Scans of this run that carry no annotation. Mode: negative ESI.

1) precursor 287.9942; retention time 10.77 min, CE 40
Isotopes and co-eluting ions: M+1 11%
Mass, intensity %
53.9147, 4
59.0125, 100
105.1381, 4
158.9391, 6
203.9738, 5
227.9732, 7
287.9941, 4

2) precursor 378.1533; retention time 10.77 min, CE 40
Mass, intensity %
61.9870, 100
193.1597, 9
220.1460, 35
221.1546, 53
236.1050, 35
265.8657, 6
275.7872, 7
293.1766, 22
293.2833, 6
301.7913, 14
378.1540, 56

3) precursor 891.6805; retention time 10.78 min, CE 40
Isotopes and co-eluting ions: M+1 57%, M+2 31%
Mass, intensity %
82.9972, 24
97.0637, 25
104.8604, 24
224.2388, 21
240.7536, 24
272.7574, 24
301.7907, 39
357.9866, 22
699.5623, 100
741.6049, 97
831.6569, 45

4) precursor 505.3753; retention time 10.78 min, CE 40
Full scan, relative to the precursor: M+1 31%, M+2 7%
Mass, intensity %
59.0125, 100
301.7750, 2
331.2688, 2
445.3533, 7

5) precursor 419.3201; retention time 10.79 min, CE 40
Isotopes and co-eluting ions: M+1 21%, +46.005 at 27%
Mass, intensity %
59.0126, 100
61.5637, 11
64.2938, 11
71.1199, 10
124.3335, 12
154.4840, 13
301.8009, 16
325.0507, 13

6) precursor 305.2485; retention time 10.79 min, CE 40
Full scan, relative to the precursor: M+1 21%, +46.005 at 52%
Mass, intensity %
59.0125, 63
70.9016, 5
79.9562, 7
89.1157, 5
129.9595, 5
141.0158, 39
164.1233, 5
301.7800, 6
305.2483, 100

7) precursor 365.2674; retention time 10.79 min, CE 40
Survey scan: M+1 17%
Mass, intensity %
58.9316, 7
59.0128, 20
115.9228, 6
175.0578, 5
186.2339, 6
234.0483, 6
257.7702, 6
277.8658, 5
283.2639, 100
299.7049, 6
301.7828, 11
365.2676, 22

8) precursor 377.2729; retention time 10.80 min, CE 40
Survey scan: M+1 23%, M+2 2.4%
Mass, intensity %
59.9567, 52
59.9848, 47
163.8053, 52
165.8036, 55
301.7833, 100

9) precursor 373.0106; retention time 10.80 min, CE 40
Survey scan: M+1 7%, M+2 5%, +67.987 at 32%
Mass, intensity %
59.0125, 92
61.9870, 13
126.9609, 8
127.0001, 100
141.0156, 65
301.7932, 14
331.2672, 14

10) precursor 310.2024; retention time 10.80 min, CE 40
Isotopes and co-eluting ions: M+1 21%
Mass, intensity %
96.9590, 6
98.0235, 100
145.9886, 5
248.2016, 8
252.8141, 5
266.2125, 19
286.3139, 5
292.1921, 7
301.7841, 6
310.2067, 8

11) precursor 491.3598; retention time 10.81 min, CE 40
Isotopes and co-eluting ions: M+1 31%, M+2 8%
Mass, intensity %
57.2273, 46
62.9796, 50
80.6046, 50
89.3767, 54
223.4577, 53
253.4223, 58
301.7944, 100

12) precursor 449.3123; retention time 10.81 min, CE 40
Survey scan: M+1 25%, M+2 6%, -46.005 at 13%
Mass, intensity %
115.9116, 53
204.0441, 55
253.1745, 66
301.7948, 100
438.5175, 63

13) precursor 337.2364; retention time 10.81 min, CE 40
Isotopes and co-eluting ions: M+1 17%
Mass, intensity %
59.0127, 20
96.9593, 7
255.2326, 100
285.9497, 5
301.7997, 7

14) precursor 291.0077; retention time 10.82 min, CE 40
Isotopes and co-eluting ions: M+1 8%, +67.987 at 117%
Mass, intensity %
59.0125, 100
61.9872, 17
79.9564, 18
127.0002, 84
141.0155, 45
209.0792, 6

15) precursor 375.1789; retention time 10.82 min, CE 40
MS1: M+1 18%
Mass, intensity %
157.9147, 18
220.1469, 42
221.1540, 86
236.1059, 100
293.1766, 58
301.8076, 60
321.3641, 18
351.2131, 21

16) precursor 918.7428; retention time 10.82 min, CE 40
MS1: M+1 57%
Mass, intensity %
131.9963, 80
239.0630, 90
301.7807, 100
356.2283, 80
867.3165, 98

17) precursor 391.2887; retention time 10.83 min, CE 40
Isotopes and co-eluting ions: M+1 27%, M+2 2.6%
Mass, intensity %
59.0125, 100

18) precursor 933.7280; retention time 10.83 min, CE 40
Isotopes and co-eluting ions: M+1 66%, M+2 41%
Mass, intensity %
142.0217, 12
301.7973, 17
411.6949, 14
741.6085, 100
765.8102, 14
873.7075, 28
901.1197, 13

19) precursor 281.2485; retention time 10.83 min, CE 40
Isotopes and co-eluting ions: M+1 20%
Mass, intensity %
281.1533, 1
281.2484, 100
281.3218, 1

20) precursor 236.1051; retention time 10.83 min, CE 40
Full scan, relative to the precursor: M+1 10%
Mass, intensity %
59.0124, 8
61.9872, 10
107.1205, 7
148.0526, 8
154.0210, 7
177.0909, 44
192.1148, 29
201.1732, 8
210.1268, 7
236.1046, 100

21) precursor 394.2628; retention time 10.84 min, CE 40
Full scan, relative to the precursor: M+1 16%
Mass, intensity %
57.9725, 20
59.0126, 68
61.9871, 100
217.2415, 21
301.7833, 35
312.1710, 22

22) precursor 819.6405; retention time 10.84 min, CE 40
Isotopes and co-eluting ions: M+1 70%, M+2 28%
Mass, intensity %
78.8879, 15
79.9673, 16
163.0276, 19
301.7885, 36
391.1638, 17
415.2610, 17
627.5198, 100
671.9635, 19
759.6144, 62

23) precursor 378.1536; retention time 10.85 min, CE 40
Mass, intensity %
61.9871, 100
181.1932, 5
192.1159, 9
220.1462, 40
221.1543, 67
236.1051, 46
293.1763, 22
360.1440, 6
378.1524, 66

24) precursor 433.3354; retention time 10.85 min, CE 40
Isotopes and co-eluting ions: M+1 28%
Mass, intensity %
59.0125, 100
136.0046, 5
190.2003, 5
201.0241, 7
283.2580, 6
301.7995, 8
335.4156, 5
392.0726, 6

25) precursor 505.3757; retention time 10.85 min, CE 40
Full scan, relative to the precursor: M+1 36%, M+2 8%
Mass, intensity %
59.0125, 100
301.7849, 3
331.2675, 2
445.3529, 7

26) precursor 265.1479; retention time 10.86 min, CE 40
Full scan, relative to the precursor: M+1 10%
Mass, intensity %
96.9588, 100
265.1477, 96

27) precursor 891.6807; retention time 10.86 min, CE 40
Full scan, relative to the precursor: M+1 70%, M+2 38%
Mass, intensity %
86.0265, 14
101.9521, 14
163.9444, 14
235.8433, 14
240.0107, 14
263.1106, 14
699.5614, 100
741.6149, 79
831.6562, 70

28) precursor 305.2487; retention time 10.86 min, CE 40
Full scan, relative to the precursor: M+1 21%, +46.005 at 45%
Mass, intensity %
59.0125, 58
72.9924, 6
79.9564, 10
141.0163, 36
251.8241, 5
301.7990, 10
305.2488, 100

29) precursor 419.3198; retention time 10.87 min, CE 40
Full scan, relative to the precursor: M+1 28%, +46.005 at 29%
Mass, intensity %
59.0125, 100
255.2325, 25
317.6774, 22
337.2352, 21

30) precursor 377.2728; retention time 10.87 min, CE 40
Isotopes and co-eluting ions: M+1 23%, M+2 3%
Mass, intensity %
200.8267, 42
208.4841, 60
301.7909, 100

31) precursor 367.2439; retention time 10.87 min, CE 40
Mass, intensity %
59.0127, 95
61.9872, 69
75.0912, 51
80.0717, 58
96.9592, 62
161.1138, 48
169.1282, 58
202.9868, 100
285.2716, 49
301.7792, 89

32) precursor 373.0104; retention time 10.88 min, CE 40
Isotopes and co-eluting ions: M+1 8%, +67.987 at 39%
Mass, intensity %
59.0125, 100
86.0278, 14
127.0002, 98
141.0160, 90
249.1767, 13
301.7859, 29
331.2650, 18

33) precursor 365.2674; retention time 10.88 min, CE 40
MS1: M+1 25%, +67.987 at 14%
Mass, intensity %
59.0127, 20
63.0400, 5
113.9011, 5
133.8712, 6
283.2640, 100
297.1531, 11
301.7986, 7
365.2657, 35

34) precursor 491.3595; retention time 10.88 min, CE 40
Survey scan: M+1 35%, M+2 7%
Mass, intensity %
188.1007, 98
249.0833, 100
286.1252, 96
336.1733, 88

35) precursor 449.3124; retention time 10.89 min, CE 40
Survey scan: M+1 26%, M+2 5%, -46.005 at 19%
Mass, intensity %
92.7279, 82
99.4775, 85
107.8620, 93
227.4884, 83
301.7785, 100

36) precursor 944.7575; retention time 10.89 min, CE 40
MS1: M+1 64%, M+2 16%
Mass, intensity %
257.2865, 86
292.9995, 92
301.7893, 100
617.0540, 84
717.5910, 91
924.6404, 94

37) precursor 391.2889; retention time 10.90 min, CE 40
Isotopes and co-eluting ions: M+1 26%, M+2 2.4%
Mass, intensity %
59.0125, 100

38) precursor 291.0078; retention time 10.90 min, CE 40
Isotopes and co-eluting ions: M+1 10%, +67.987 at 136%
Mass, intensity %
59.0126, 100
61.9873, 22
71.9380, 8
79.9564, 20
87.8846, 8
93.9550, 8
126.9999, 100
141.0161, 51

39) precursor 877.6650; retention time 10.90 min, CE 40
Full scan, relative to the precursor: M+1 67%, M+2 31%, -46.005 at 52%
Mass, intensity %
86.0206, 50
169.8832, 51
267.7508, 55
301.7863, 92
333.6714, 60
699.5547, 100
741.6124, 78
831.6758, 90
834.7815, 58

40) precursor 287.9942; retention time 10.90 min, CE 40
Mass, intensity %
59.0126, 100
61.9872, 5
74.9790, 4
101.0303, 5
158.9380, 8
203.9719, 7
286.2929, 5

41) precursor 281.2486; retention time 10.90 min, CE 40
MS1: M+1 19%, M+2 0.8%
Mass, intensity %
70.3104, 1
281.2484, 100

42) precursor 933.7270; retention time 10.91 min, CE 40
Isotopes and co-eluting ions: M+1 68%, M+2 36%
Mass, intensity %
203.0348, 10
360.6841, 11
741.6051, 100
873.7042, 36

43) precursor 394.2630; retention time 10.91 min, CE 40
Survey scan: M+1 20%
Mass, intensity %
59.0126, 59
61.9870, 100
145.1083, 17
217.2449, 17
301.7855, 29
312.1725, 48
326.1888, 20
369.8203, 21

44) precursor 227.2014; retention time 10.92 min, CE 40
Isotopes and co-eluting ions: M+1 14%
Mass, intensity %
59.0125, 8
61.9873, 6
83.0237, 6
90.0425, 6
100.9329, 6
185.0444, 8
227.2011, 100

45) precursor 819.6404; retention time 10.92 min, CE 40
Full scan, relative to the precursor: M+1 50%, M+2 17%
Mass, intensity %
97.0902, 14
301.7943, 25
434.2828, 15
556.2808, 19
627.5240, 100
716.5431, 13
759.6124, 58

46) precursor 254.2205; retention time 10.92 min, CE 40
Mass, intensity %
130.9719, 6
186.1133, 11
198.1857, 8
208.0972, 7
254.2204, 100

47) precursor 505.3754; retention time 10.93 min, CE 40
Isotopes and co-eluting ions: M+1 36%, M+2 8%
Mass, intensity %
59.0125, 100
301.7974, 3
331.2686, 3
445.3564, 8

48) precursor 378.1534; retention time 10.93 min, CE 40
Mass, intensity %
61.9871, 100
193.1591, 9
220.1461, 21
221.1537, 44
236.1057, 41
293.1758, 22
301.7804, 12
378.1527, 61

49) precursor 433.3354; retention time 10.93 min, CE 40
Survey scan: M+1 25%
Mass, intensity %
54.9269, 5
59.0125, 100
76.0019, 5
213.8916, 6
283.2633, 6
301.7853, 6

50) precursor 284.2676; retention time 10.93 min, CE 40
Mass, intensity %
56.9450, 2
153.8037, 2
261.0332, 3
284.2675, 100

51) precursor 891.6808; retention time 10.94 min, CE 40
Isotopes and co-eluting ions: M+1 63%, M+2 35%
Mass, intensity %
77.0080, 11
86.0311, 13
301.7790, 19
675.9854, 15
699.5618, 100
741.6068, 75
831.6525, 68
885.8091, 14

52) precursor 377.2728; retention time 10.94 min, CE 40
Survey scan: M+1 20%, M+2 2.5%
Mass, intensity %
56.2993, 54
69.3696, 39
70.2767, 39
81.5311, 38
107.4567, 44
141.6156, 42
201.2663, 46
260.8398, 39
301.7919, 100

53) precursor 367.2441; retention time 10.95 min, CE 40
Mass, intensity %
59.0126, 63
61.9870, 100
184.1001, 58
202.9872, 82
217.0021, 90
268.7480, 68
280.0585, 62
283.2654, 78
301.8008, 77

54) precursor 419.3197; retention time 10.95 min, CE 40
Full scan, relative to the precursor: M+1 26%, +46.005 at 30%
Mass, intensity %
59.0126, 100
242.0059, 18
255.2347, 31
275.9138, 17
301.7900, 36
330.2321, 15

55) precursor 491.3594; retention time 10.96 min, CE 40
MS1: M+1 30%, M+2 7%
Mass, intensity %
56.0632, 77
84.0324, 85
154.0641, 79
301.8022, 100
320.2864, 93

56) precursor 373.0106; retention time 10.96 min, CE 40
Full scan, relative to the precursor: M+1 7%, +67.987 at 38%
Mass, intensity %
59.0124, 100
61.9873, 32
85.9186, 17
127.0001, 98
141.0155, 88
148.0689, 15
179.0918, 15
228.0503, 16
301.7828, 24
331.2677, 31

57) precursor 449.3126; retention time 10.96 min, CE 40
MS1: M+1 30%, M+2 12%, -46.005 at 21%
Mass, intensity %
102.9194, 64
117.1241, 52
202.9867, 65
204.2412, 57
301.7927, 100
307.3292, 54

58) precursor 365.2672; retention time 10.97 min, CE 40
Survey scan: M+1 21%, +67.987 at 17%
Mass, intensity %
59.0127, 19
61.9868, 6
66.0189, 5
78.9192, 7
83.0209, 6
110.1028, 6
147.0859, 5
283.2640, 100
297.1521, 11
301.7901, 11
355.7958, 6
365.2653, 23

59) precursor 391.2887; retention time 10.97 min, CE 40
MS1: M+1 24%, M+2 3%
Mass, intensity %
59.0126, 100

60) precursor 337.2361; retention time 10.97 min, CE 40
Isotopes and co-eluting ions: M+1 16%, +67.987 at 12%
Mass, intensity %
55.0021, 5
59.0127, 14
75.8917, 5
96.9591, 17
255.2329, 100
301.7632, 10
301.8040, 29
337.2378, 22

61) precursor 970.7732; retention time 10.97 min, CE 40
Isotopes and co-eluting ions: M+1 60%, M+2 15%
Mass, intensity %
73.5332, 63
92.2391, 62
106.4843, 66
115.7995, 58
301.7981, 100
311.4996, 68
730.3438, 85
766.0112, 71

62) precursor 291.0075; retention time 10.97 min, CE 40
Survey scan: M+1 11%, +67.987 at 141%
Mass, intensity %
56.0210, 8
59.0125, 100
61.9872, 29
65.9351, 10
72.9919, 9
79.9561, 17
108.8829, 7
127.0003, 83
141.0159, 37

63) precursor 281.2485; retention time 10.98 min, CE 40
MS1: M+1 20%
Mass, intensity %
116.9715, 1
281.2482, 100

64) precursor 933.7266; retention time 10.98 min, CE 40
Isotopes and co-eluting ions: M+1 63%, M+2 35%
Mass, intensity %
301.8022, 45
383.1436, 9
699.8219, 11
741.6111, 100
813.1099, 11
873.7021, 37
933.7322, 10

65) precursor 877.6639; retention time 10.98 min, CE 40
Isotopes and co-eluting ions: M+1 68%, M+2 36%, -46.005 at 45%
Mass, intensity %
68.9720, 27
91.0089, 33
301.7881, 57
428.8996, 46
572.8044, 35
639.6637, 37
699.5611, 100
741.6111, 42
831.6595, 63

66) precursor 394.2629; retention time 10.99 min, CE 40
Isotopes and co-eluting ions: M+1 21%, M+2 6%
Mass, intensity %
59.0126, 60
61.9871, 100
61.9903, 14
301.7960, 28
312.1726, 30
326.1865, 15

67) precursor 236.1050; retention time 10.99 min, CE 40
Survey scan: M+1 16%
Mass, intensity %
61.9872, 14
105.0899, 9
148.0513, 10
177.0919, 36
192.1152, 27
236.1050, 100

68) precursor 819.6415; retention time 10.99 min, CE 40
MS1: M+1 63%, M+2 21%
Mass, intensity %
106.1337, 16
438.9712, 18
627.5198, 100
759.6274, 40

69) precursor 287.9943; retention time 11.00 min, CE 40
Mass, intensity %
53.9960, 4
59.0126, 100
61.9872, 5
62.0561, 4
70.0108, 5
142.0687, 4
227.9725, 6
287.9962, 5

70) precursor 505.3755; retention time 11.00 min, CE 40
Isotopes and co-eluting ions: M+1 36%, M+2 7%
Mass, intensity %
59.0125, 100
301.7956, 4
313.2581, 2
331.2652, 3
445.3533, 7

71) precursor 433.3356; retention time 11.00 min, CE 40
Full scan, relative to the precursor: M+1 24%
Mass, intensity %
59.0125, 100
283.2652, 8
301.7921, 15
320.0232, 7

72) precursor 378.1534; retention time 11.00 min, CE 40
Mass, intensity %
61.0620, 7
61.9870, 100
88.9863, 7
220.1467, 30
221.1541, 36
236.1058, 38
293.1774, 16
378.1536, 62

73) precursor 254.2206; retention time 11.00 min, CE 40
Mass, intensity %
86.2668, 6
140.4555, 6
186.1136, 14
197.4831, 7
254.2206, 100

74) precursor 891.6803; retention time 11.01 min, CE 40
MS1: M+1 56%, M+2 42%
Mass, intensity %
221.7719, 13
301.7834, 25
699.5601, 100
741.6064, 74
831.6552, 63

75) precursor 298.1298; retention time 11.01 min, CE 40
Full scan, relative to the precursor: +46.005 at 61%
Mass, intensity %
60.9737, 34
61.9870, 6
118.0663, 5
166.0314, 15
183.0115, 8
184.0146, 9
184.0428, 100
199.8064, 5

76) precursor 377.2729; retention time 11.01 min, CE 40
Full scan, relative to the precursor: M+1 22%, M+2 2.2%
Mass, intensity %
58.0895, 41
63.9858, 40
72.1061, 43
301.7921, 100

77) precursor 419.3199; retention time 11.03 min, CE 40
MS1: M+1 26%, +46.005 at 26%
Mass, intensity %
59.0124, 100
104.0548, 18
255.2340, 26
301.7783, 21

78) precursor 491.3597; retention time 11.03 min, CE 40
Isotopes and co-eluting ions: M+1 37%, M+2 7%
Mass, intensity %
50.9393, 30
76.0674, 28
301.7817, 100
452.6602, 28

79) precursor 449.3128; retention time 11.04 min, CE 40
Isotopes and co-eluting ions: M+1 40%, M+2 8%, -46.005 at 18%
Mass, intensity %
79.1149, 41
85.8848, 41
144.8839, 40
153.9056, 39
287.0633, 48
301.7967, 100
345.3520, 57
372.0172, 51
431.3353, 48

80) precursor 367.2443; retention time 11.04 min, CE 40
Mass, intensity %
61.9872, 58
79.9563, 53
301.7710, 65
301.8047, 100

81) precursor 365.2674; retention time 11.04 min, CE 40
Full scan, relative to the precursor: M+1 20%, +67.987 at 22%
Mass, intensity %
59.0125, 20
61.9872, 7
101.1383, 7
196.0056, 6
283.2642, 100
288.6824, 6
297.1515, 8
311.2936, 7
326.0875, 8
365.2684, 30

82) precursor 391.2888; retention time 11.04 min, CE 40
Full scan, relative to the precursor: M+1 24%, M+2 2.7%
Mass, intensity %
59.0125, 100
331.2652, 2

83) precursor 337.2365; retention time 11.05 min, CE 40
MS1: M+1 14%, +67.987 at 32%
Mass, intensity %
59.0126, 24
88.1152, 5
96.9590, 16
134.8608, 7
139.9921, 7
255.2327, 100
301.8008, 7
337.2385, 18

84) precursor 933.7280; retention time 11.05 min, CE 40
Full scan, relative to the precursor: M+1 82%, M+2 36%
Mass, intensity %
198.9572, 12
258.7771, 10
301.8040, 15
343.8231, 11
506.6880, 11
542.6000, 9
554.3840, 9
741.6098, 100
833.1233, 11
873.7020, 30

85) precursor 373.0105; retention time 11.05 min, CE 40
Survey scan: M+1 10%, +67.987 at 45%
Mass, intensity %
59.0125, 100
69.0637, 12
73.8993, 14
127.0006, 69
141.0157, 59
301.7735, 12

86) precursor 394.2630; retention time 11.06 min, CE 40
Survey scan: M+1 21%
Mass, intensity %
59.0126, 47
61.0519, 14
61.9870, 100
96.9586, 21
119.0678, 15
301.7891, 87
305.7805, 16
309.1736, 25
312.1706, 32
326.1860, 16
353.1426, 17

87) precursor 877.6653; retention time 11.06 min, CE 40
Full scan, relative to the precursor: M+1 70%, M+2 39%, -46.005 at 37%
Mass, intensity %
286.2292, 17
301.8021, 100
430.4291, 18
699.5579, 34
741.6105, 30
831.6556, 26

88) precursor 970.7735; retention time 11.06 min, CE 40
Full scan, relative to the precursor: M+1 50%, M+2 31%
Mass, intensity %
93.0814, 36
120.2747, 40
149.5697, 45
158.4415, 40
281.2492, 100
301.8008, 74

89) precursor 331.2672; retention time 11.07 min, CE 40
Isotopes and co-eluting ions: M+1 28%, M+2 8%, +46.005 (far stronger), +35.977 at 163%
Mass, intensity %
60.9741, 7
72.0312, 3
76.9688, 6
100.0006, 3
127.0007, 4
226.7378, 4
295.2465, 9
298.7143, 3
301.7898, 18
313.2556, 17
331.2670, 100

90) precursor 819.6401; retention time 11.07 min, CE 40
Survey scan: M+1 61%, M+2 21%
Mass, intensity %
78.1112, 16
301.7820, 27
310.0968, 17
359.6645, 16
367.1924, 17
627.5225, 100
699.5753, 20
759.6174, 32

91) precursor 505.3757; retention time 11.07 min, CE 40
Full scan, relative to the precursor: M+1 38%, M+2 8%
Mass, intensity %
59.0125, 100
301.7877, 4
445.3528, 8

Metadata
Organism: Homo sapiens; Rickettsia parkeri
Acquired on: Thermo Q Exactive HF hybrid Orbitrap
Study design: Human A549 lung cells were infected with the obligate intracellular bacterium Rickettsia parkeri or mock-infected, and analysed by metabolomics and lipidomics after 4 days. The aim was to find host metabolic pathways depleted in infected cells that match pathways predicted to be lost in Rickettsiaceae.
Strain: A549
Treatment: Rickettsia parkeri infection
Time: 4 days
Material: A549 cells
Project: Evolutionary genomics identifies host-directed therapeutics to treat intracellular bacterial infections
